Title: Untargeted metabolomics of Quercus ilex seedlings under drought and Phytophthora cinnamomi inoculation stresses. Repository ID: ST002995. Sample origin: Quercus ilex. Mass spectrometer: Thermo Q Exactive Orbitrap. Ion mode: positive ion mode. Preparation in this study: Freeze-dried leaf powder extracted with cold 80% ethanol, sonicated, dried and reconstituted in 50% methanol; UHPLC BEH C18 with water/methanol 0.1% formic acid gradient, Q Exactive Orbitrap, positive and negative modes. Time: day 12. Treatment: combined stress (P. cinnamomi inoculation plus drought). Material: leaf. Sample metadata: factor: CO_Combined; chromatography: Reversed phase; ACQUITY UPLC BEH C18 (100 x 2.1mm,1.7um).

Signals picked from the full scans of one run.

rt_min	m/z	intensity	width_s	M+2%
5.00	210.110	3.5e6	3	-
5.00	242.175	3.1e6	3	-
5.00	170.117	1.9e6	3	-
5.01	167.106	6.9e6	4	-
5.01	257.101	1.5e6	10	-
5.01	134.996	4.6e6	3	-
5.01	435.128	3.7e6	3	-
5.02	387.201	4.0e6	5	-
5.02	291.097	2.5e6	3	-
5.03	172.133	6.1e6	4	-
5.03	226.141	3.8e6	4	-
5.03	245.102	2.1e6	3	-
5.04	194.115	4.4e6	4	-
5.04	439.120	3.3e6	3	-
5.04	477.193	2.4e6	3	-
5.04	211.096	1.6e6	4	-
5.04	417.151	3.0e6	2	-
5.04	209.080	2.5e6	6	-
5.04	417.138	1.5e6	3	-
5.05	273.075	2.8e6	3	-
5.05	465.171	2.2e6	2	-
5.05	195.065	2.1e6	3	-
5.05	207.099	1.7e6	3	-
5.05	563.209	1.6e6	4	-
5.05	211.130	8.3e6	3	-
5.05	557.183	2.9e6	3	-
5.06	409.182	5.8e6	4	-
5.06	579.204	2.2e6	3	-
5.06	519.183	1.6e6	2	-
5.07	481.097	1.1e7	3	6
5.07	287.148	9.5e6	3	-
5.07	503.079	3.2e6	3	-
5.07	319.044	2.8e6	2	-
5.07	505.131	2.6e6	2	-
5.07	341.127	2.4e6	3	-
5.07	325.149	1.5e6	3	-
5.07	309.100	8.2e6	3	-
5.07	356.091	5.2e6	3	-
5.07	244.122	4.0e6	3	-
5.07	324.065	3.8e6	3	-
